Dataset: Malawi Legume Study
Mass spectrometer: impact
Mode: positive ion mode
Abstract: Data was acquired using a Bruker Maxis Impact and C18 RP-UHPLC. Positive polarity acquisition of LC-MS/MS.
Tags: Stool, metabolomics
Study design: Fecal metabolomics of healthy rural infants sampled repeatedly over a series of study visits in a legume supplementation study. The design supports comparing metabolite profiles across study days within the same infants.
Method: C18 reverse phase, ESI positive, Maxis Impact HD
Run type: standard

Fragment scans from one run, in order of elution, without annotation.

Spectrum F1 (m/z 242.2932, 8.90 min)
top [70-100%]	107.9680,85.1017,228.1059
high [30-70%]	116.9748,125.9773,96.0392,199.2173,233.8940,185.8898

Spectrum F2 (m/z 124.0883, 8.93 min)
top [70-100%]	124.0872
low [0-10%]	83.0586,116.9705,82.9429

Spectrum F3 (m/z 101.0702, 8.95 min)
top [70-100%]	101.0694
mid [10-30%]	98.0075

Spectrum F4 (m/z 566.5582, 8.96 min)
top [70-100%]	310.3104,282.2804
mid [10-30%]	281.2978,283.2830,311.3167,327.3362,299.3024,309.3267,226.9534,352.8031,300.3097
low [0-10%]	284.8120,90.9758,184.8870,563.3804,158.9624,312.3129,82.9443,285.8128,310.2419,412.7597,563.3112,190.9642,270.8707,242.8585,393.9129,269.2531,259.9481

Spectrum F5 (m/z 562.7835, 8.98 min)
top [70-100%]	310.3118,282.2816
mid [10-30%]	299.3068,283.2847,158.9635,311.3099,281.2957,327.3372
low [0-10%]	284.8144,278.8523,309.3282,559.3719,560.5190,346.7924,184.8907,226.9538,142.1210,108.9848,560.5617,405.3382,435.1047,352.8031,401.7444,227.9555,494.7524,397.2081,431.0004,297.2861

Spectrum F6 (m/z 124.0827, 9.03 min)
top [70-100%]	83.0597
high [30-70%]	82.0412,74.9361
mid [10-30%]	97.0747,80.0523,84.0630

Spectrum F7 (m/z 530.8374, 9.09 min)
top [70-100%]	226.9530
high [30-70%]	158.9632
mid [10-30%]	90.9758,190.9030
low [0-10%]	184.8875,353.8161,396.8873,225.0320,285.8148,264.9013,477.4054,360.2184,310.8293,191.9159,216.9178,284.8230,484.9300,486.7768,148.9724,302.8170,485.9067,208.8823,208.9122,492.9728,363.1896,394.7580,488.9936,192.1483

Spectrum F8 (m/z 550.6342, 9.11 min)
top [70-100%]	550.6311
mid [10-30%]	298.3485,216.9222
low [0-10%]	190.9114,218.9267,226.9493,346.7856,504.6769,383.9833,539.3885,184.8894,297.3367,480.2834,316.9845,151.0243,258.1696,140.0753,381.1927,105.0044,253.1199,299.3464,231.0917,340.7827,344.7707,363.0492,446.7218,90.9757,158.9637

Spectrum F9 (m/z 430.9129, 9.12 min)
top [70-100%]	226.9522
high [30-70%]	90.9760
mid [10-30%]	158.9631,184.8897,428.3185,197.9595,265.0672,149.9544,384.7638,428.2702,429.2751
low [0-10%]	250.8909,415.2929,82.9446,190.8983,355.3225,300.9781,161.0164,365.1229,365.3853,429.3116,338.9885,429.3948,252.8752,184.8635

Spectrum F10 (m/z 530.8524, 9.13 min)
top [70-100%]	226.9523
mid [10-30%]	158.9633,190.9013,90.9773
low [0-10%]	191.9035,192.9034,226.8851,338.8584,465.2144,317.2964,324.8024,370.9898,211.9683,282.8041,356.1666,158.9280,197.9741,227.9647,316.7824,191.0359,198.8669,249.8677,237.1383,247.0045,252.8740,272.9528,294.9436,390.8982

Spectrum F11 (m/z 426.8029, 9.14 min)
top [70-100%]	90.9767
mid [10-30%]	185.8880
low [0-10%]	425.1771,158.9673,82.9475,124.0487,222.9847,287.1421,252.8728,232.1841,213.0056,285.8102,425.2838,191.9029,336.3297,184.8912,258.8900,338.9673,151.1494,242.8476,281.1750,297.1158,190.8941

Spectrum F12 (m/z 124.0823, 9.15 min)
top [70-100%]	83.0608
high [30-70%]	84.0453
mid [10-30%]	116.9742

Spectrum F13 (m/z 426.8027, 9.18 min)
top [70-100%]	90.9756
mid [10-30%]	158.9648
low [0-10%]	226.9477,208.9113,242.2873,425.1622,107.9686,206.8917,80.9479,228.8879,259.8986,117.0936,206.1917,132.0065,137.0584,386.9833,191.8972,190.9023,252.8562,184.8906,259.9691,331.1979,147.0125,160.9108,177.0466,190.8864,284.8102,381.0266

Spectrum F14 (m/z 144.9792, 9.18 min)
top [70-100%]	121.9652
high [30-70%]	144.9819
mid [10-30%]	131.9608
low [0-10%]	123.9619,117.9764,103.9601,122.9689

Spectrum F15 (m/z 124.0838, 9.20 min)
top [70-100%]	124.0866
low [0-10%]	82.0643,116.9763

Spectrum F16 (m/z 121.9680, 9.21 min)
top [70-100%]	121.9675
low [0-10%]	120.0786

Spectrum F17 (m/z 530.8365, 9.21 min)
top [70-100%]	226.9523
mid [10-30%]	158.9658,184.8884,190.8969,191.9097,362.9318,90.9773
low [0-10%]	192.8976,208.9182,446.7105,470.5656,297.0977,305.2100,398.7503,158.0753,363.9301,305.1786,122.9843,161.0398,217.9212,243.0589,262.8682,294.9385,90.9611,162.9850,278.9933,226.7523,443.9801

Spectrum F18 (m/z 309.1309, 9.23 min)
top [70-100%]	309.1324
mid [10-30%]	172.9799
low [0-10%]	184.8873,282.8480,307.2114,221.1152,107.9633,269.1380,213.0452,116.9735,195.9788,170.1902,80.9467,284.8972,174.9631

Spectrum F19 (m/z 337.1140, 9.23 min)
top [70-100%]	169.0273,190.0656,278.1862,186.0978,321.0703,335.1953
high [30-70%]	334.2263

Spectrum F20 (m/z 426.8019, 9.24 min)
top [70-100%]	90.9771
mid [10-30%]	184.8896,252.8621,226.9538,190.0204,258.8936
low [0-10%]	104.9931,107.9680,190.8995,357.1952,82.9447,125.0954,140.9718,220.8646,208.8840,259.0158,329.1772,134.9964,137.0599,148.0091,216.0327,260.9774,401.4179,91.9800,312.8317,158.9617,391.2144,108.9889

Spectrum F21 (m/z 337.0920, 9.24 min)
top [70-100%]	335.2184,240.2315
high [30-70%]	318.1363,140.0686,219.1347,225.0578,184.1718,200.8625

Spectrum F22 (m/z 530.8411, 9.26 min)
top [70-100%]	226.9495
mid [10-30%]	90.9754,158.9619,191.9060,362.9238,190.9016
low [0-10%]	236.1041,185.8943,226.9050,528.4235,244.8566,294.9556,338.0167,251.0908,310.8256,298.9937,529.1959,200.9516,253.0903,365.1679,418.8561,329.2762,528.9539,303.1158,349.0896,391.7804,176.9803,315.9663

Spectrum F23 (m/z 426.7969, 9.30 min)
top [70-100%]	90.9767
mid [10-30%]	190.9012,226.9458,258.8898
low [0-10%]	158.9652,279.1124,95.0527,241.0436,278.1415,203.0600,191.9005,140.0681,425.2324,309.2777,360.9636,106.9632,230.9859,310.8170,132.9868,184.8950,357.2469,409.3935,82.9445,183.9049,214.9584,379.1112,379.3861,408.3909

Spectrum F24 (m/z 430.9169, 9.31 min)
top [70-100%]	226.9522
mid [10-30%]	90.9748,158.9643,429.2780,184.8862,226.9178
low [0-10%]	227.9548,304.8503,384.0530,252.8824,249.1701,294.9500,317.7730,266.8945,429.3177,203.0320,405.9447,296.9851,177.1093,311.2982,428.2554,347.7849,364.8767,382.7612

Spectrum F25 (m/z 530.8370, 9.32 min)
top [70-100%]	226.9494
high [30-70%]	90.9761,158.9628
mid [10-30%]	284.8231
low [0-10%]	80.9474,362.9295,107.9634,185.8911,324.8208,239.9073,190.9031,191.9014,158.9431,162.0461,293.2078,256.9113,302.8215,184.8845,336.9305,345.7187,363.9949,513.8714,394.9713,302.9361,326.8766,228.9273,404.9818,484.8660

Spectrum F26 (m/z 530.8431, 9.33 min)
top [70-100%]	226.9529
mid [10-30%]	90.9754,158.9641
low [0-10%]	190.9053,294.9499,270.9746,106.9594,284.8259,250.8653,209.9061,302.8211,510.9723,406.9148,462.0668,465.2158,442.7297,359.9600,528.0135,184.8911,467.2730,169.0062,288.0960,362.9358,468.7101,515.1655,368.0987,373.1231,248.1805

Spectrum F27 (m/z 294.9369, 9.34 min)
top [70-100%]	90.9762
high [30-70%]	158.9648,226.9495
mid [10-30%]	227.9508
low [0-10%]	152.0064,82.9432,211.9424,243.1382,159.9634,226.9237,257.1755,163.0711,202.8848,117.9619,214.1419,243.0940,254.9862

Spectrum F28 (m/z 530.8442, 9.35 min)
top [70-100%]	226.9547
high [30-70%]	158.9655
mid [10-30%]	190.9053,90.9754
low [0-10%]	184.8896,326.9984,326.8976,266.9567,165.0894,195.0953,85.0980,228.9567,210.9091,319.0625,227.9590,486.1019,155.0686,323.9822,107.9665,336.8096,355.0021,296.9683,322.9216,324.9631,491.0349,191.8974,393.9775,494.7860

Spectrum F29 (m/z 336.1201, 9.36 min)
top [70-100%]	190.9039,268.9713,301.1655,198.8613,291.0708
high [30-70%]	135.0021,202.0461,132.9893,184.8903

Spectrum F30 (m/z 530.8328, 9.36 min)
top [70-100%]	226.9530
high [30-70%]	158.9647
mid [10-30%]	90.9783,190.8997,209.9114,362.9293,80.9468,446.6794
low [0-10%]	324.9067,295.1167,278.9904,487.8361,234.1029,332.8838,529.3162,184.8923,242.8691,325.0243,284.8111,439.7469,460.9763,528.3718,109.9880,145.0897,151.1477,233.0267,312.8264,342.7565

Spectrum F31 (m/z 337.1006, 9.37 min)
top [70-100%]	337.1040
low [0-10%]	208.1444,317.1733,167.9192,245.0428,184.8944,270.9870,276.9399,278.9896,335.2234,152.0107,203.0288,226.9562,294.9917,335.1628,82.9403,170.9674,177.0899

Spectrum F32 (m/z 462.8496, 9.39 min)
top [70-100%]	226.9527
high [30-70%]	158.9639,90.9770
low [0-10%]	326.8854,227.9151,176.9771,294.8206,352.8066,345.2457,250.8703,297.0093,461.2806,256.9574,401.0071,216.9328,350.8053,140.9761,336.9671,175.0298,414.7868,228.9509,266.0473,284.8181,310.9377,334.3071,460.4225,80.9465,170.9638

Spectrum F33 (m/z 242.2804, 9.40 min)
top [70-100%]	85.1017
high [30-70%]	184.8875,107.9682,133.9837,90.9780
mid [10-30%]	99.1192,104.0076,106.9494,185.0216,172.9743,201.0094,141.1552,205.1668

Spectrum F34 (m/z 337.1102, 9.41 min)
top [70-100%]	337.1064
low [0-10%]	335.1925,335.3018,271.0602,152.0089,184.8877,256.2617,170.9739

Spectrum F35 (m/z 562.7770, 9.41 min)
top [70-100%]	158.9622
high [30-70%]	226.9527,310.3115
mid [10-30%]	559.5019,90.9776,559.3962,560.5168,327.3380,147.0116,135.0030,560.3752,128.9566,200.9515,323.1646,299.3085,282.2792
low [0-10%]	295.8925,515.3202,184.8866,235.9155,258.9040,498.3829,559.8555,185.8878,225.0750,363.0553,394.9743,323.9061

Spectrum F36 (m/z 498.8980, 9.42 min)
top [70-100%]	226.9515
high [30-70%]	158.9662,90.9786
mid [10-30%]	184.8901,224.0993,175.1515,362.9160
low [0-10%]	192.9014,321.9976,227.9711,284.8226,496.3181,80.9378,308.8916,298.8197,294.9354,443.1476,161.0215,204.9848,228.9604,412.2722,462.2928,496.9351,497.3126,226.9137,303.0722,456.8338,496.8260

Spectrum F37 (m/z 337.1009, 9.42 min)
top [70-100%]	190.9042,271.7694,90.9774
high [30-70%]	151.1075,198.0839,80.9483,136.0788,334.9793,128.1061,140.9730,200.9540,164.0068,308.0967,268.9984,270.9703,335.1684

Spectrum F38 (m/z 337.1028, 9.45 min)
top [70-100%]	337.1048
low [0-10%]	292.8736,218.9319,208.9498,209.1232,82.9422,297.1429,253.1213,200.9880,169.0313,290.9738,132.9876

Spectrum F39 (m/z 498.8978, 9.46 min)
top [70-100%]	158.9635,226.9512
mid [10-30%]	294.9434,184.8902,148.9358,250.8822,362.9245,233.0782,164.9066,261.9557,496.8462
low [0-10%]	190.9087,129.9851,366.9389,477.0360,284.8179,365.0237,497.3279,124.9340,264.1690,362.8558,434.3282,162.0162,200.8662,90.9768,173.9882,191.0016,329.1234

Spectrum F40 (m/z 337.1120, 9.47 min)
top [70-100%]	90.9766,200.1103,270.0049
high [30-70%]	145.9730,256.1385,266.8889,326.9134,335.1683,321.2921,334.9944,296.3321,308.0857,200.9481,269.0033,285.7516

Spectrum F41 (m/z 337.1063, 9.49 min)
top [70-100%]	337.1059
low [0-10%]	221.1364,335.1068,132.9897,268.0835,269.9409,270.0735,321.1414,121.0872,196.8643,184.8861,152.0037

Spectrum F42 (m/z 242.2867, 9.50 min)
top [70-100%]	242.2855
mid [10-30%]	107.9666
low [0-10%]	90.9771,149.1031,97.0791,184.8986,85.0996,166.1183,138.0884,113.1291,238.8756,172.9741,177.8165,193.0484

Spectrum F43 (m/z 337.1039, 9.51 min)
top [70-100%]	337.1064
low [0-10%]	308.9224,132.9922,299.0130,111.1206,279.1168,289.1287,115.9617,156.9477,235.2487

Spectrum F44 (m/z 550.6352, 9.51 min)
top [70-100%]	550.6288
mid [10-30%]	298.3473
low [0-10%]	226.9498,243.9382,200.9528,320.8705,184.8880,158.9686,285.9060,299.3630,216.9288,314.1092,189.9137,107.9660,150.8186,530.3618,548.4720,266.2477,281.0086,236.9816,354.8897,548.3665,214.8412,282.9225,357.0284,547.3408,343.2228,480.9661

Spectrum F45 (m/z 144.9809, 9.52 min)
top [70-100%]	121.9661
high [30-70%]	144.9818
mid [10-30%]	131.9621
low [0-10%]	123.9645,116.9711,103.9522,122.9692

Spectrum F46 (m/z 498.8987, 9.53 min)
top [70-100%]	226.9520
high [30-70%]	158.9656,90.9775
mid [10-30%]	362.9330,497.3188,228.9555,196.8663
low [0-10%]	406.8253,284.8032,125.9353,286.8197,430.9079,429.0209,477.0182,459.1268,206.8938,90.9603,183.0146,184.8479,184.9796,226.9083,326.8714,399.2310,106.9624,159.9718,274.0696,303.8174,184.8856

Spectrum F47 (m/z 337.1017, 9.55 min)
top [70-100%]	337.1060
low [0-10%]	268.9970,184.8932,270.9753,326.0294,335.1554,296.3265,335.1936,269.9626,132.9900,141.9857,266.1096,140.0567,169.0301,200.9519

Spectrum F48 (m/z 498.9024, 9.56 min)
top [70-100%]	226.9516
high [30-70%]	90.9761,158.9645
mid [10-30%]	362.9203,496.8299
low [0-10%]	158.9387,202.8922,137.0130,184.8873,433.0010,233.0221,496.2641,162.9956,496.9733,306.8921,333.0761,429.2840,258.9119,431.2870,261.0974,457.2801,313.9571,388.8255,437.2553,496.3246,182.8974,318.8665,440.2960

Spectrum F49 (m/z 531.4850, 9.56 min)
top [70-100%]	226.9519
high [30-70%]	531.4868
mid [10-30%]	158.9638,90.9756
low [0-10%]	294.9368,216.9335,346.7807,243.9522,226.9030,227.9588,445.9099,192.9944,226.0760,404.9061,406.7913,470.9532,134.9954,196.8616,326.9481,446.9665,529.3989,365.2315,394.9373,276.9649,293.2086,364.7420,276.8897,326.8735

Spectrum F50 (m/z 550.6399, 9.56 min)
top [70-100%]	226.9433,298.3487
high [30-70%]	296.3331,218.9315,141.0722,316.9686,384.9580,502.8698,80.9473,267.0071,243.9377,385.1812,486.9501,205.9889,138.9819,354.9454,383.0181,90.9760,282.2757,239.1171,247.1294,417.9913,325.8942
mid [10-30%]	82.9449,216.9223,404.1089,548.0594,101.0691

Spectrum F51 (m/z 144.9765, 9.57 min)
top [70-100%]	121.9656
mid [10-30%]	131.9605
low [0-10%]	123.9614,133.9578,117.9804,104.0433,103.9576,86.0963
